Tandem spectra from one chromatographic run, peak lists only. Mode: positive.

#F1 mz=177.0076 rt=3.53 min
90.107 46
131.000 51
149.011 18
150.011 20
155.047 30
158.021 21
159.971 20
167.016 34
167.042 12
172.945 34
177.005 100

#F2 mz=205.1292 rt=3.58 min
137.014 13
144.995 10
151.979 16
162.007 14
177.012 19
181.006 13
181.029 19
185.021 11
185.083 11
186.950 17
187.095 17
193.021 13
193.119 11
205.128 100

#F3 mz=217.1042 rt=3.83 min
120.998 12
140.998 9
146.997 12
149.014 9
151.937 9
169.955 16
174.986 10
177.032 9
179.903 9
192.973 16
193.985 12
198.139 11
211.017 12
217.104 100

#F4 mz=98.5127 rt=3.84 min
77.996 22
87.006 100
96.011 40

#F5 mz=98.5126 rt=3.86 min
77.999 73
86.010 26
87.005 54
96.009 100

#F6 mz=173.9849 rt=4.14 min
100.996 52
106.030 50
131.007 52
131.926 73
132.002 67
133.929 100
150.011 56
150.946 45
150.968 44
151.941 67
155.981 48
156.071 52
161.085 56
167.960 69

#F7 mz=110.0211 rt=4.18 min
86.007 18
87.004 58
95.031 20
96.010 100
98.017 39
99.012 40

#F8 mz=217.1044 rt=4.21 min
116.981 11
125.026 15
133.929 15
135.114 16
149.014 11
150.972 16
151.940 17
159.035 13
177.008 11
184.960 12
188.062 18
191.971 18
192.994 11
217.102 100

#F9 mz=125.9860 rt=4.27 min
84.960 100
95.050 10
106.031 18
108.957 14
124.036 11

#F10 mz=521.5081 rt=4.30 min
129.063 13
132.096 13
189.183 16
250.997 12
295.053 13
323.988 13
325.999 13
330.864 12
395.986 15
400.927 18
469.960 14
498.494 100
498.976 16
507.495 52

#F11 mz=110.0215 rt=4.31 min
87.000 27
88.009 36
99.014 100
99.950 21
106.014 26

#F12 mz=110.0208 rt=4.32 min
87.005 100
90.016 22
95.007 12
96.011 64
98.011 14
99.012 44
104.034 19

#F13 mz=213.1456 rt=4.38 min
125.987 5
131.933 9
132.956 8
144.999 5
149.940 5
149.961 11
150.970 5
177.130 5
190.988 14
191.971 5
195.111 8
197.117 9
207.989 5
213.146 100

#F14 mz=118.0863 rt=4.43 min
110.973 4
118.087 100

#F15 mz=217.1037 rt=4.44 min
127.097 7
130.997 10
133.922 6
167.025 6
173.986 7
176.019 11
177.004 15
193.006 8
194.986 9
195.017 6
210.988 13
217.103 100

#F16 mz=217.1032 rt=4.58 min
131.003 15
132.956 7
133.926 9
150.966 14
151.960 7
174.898 8
175.016 10
177.007 8
184.056 8
191.972 9
194.015 10
195.018 7
202.145 10
217.106 100

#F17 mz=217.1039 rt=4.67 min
121.101 7
149.011 6
151.939 13
161.053 11
173.984 3
174.987 10
175.016 11
177.001 6
195.015 7
195.989 7
199.131 7
209.985 7
217.101 100

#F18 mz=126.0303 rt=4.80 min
84.045 7
84.960 100
101.032 10
102.971 27
115.030 23

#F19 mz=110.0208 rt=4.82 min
78.000 37
86.008 36
87.004 100
88.023 31
93.046 24
95.018 70
96.006 48
99.012 40
99.950 81

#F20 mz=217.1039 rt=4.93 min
130.053 9
130.985 7
139.996 11
144.954 9
159.087 8
169.951 12
173.984 12
192.949 7
193.009 14
193.130 10
195.029 10
198.015 10
203.053 9
217.103 100

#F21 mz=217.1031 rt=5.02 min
128.922 9
128.985 12
131.001 11
155.973 11
158.016 10
170.057 13
174.182 12
177.016 19
182.082 9
188.961 15
193.957 13
195.017 49
213.254 12
217.103 100

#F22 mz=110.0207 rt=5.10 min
82.998 17
87.006 15
92.051 14
92.899 9
94.936 18
95.032 10
96.009 100
98.020 18
99.949 17

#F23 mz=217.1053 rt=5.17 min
115.038 15
131.005 10
133.930 10
135.054 16
140.999 16
167.020 8
173.985 8
175.956 11
176.987 10
191.973 13
192.979 8
194.981 16
195.029 20
217.104 100

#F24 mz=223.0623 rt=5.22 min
99.116 16
118.006 20
119.047 17
142.975 15
149.017 22
164.964 16
176.979 17
181.986 18
191.133 23
200.000 18
206.965 18
207.028 51
209.012 48
223.064 100

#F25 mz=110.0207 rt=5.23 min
78.001 20
82.065 17
87.005 80
96.012 100
98.013 28
99.016 19
100.008 26

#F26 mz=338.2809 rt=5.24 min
154.134 2
166.139 3
225.003 4
226.128 4
226.157 17
227.163 2
251.045 3
274.749 3
279.039 2
285.939 3
292.148 3
298.028 3
298.951 3
338.280 100

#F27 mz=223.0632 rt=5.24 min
136.119 7
140.963 8
149.133 8
154.991 9
158.966 6
164.040 7
179.111 10
182.953 11
184.954 9
195.032 7
207.032 26
209.015 20
211.077 10
223.064 100

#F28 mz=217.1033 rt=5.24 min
101.044 14
133.927 13
149.009 20
156.978 14
170.036 13
174.981 15
189.088 13
192.993 16
194.046 14
195.030 13
202.142 28
206.128 13
212.991 19
217.103 100

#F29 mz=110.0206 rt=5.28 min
78.001 27
87.005 100
90.905 34
96.012 83

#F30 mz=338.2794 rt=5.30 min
99.024 4
166.135 5
176.912 5
217.070 4
226.154 11
227.034 5
227.157 11
239.041 4
243.981 5
261.044 4
263.001 4
272.882 5
272.912 4
338.280 100

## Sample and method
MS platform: maXis
Study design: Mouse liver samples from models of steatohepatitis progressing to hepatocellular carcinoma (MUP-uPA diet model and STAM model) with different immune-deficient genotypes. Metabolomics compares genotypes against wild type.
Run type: blank
Dataset: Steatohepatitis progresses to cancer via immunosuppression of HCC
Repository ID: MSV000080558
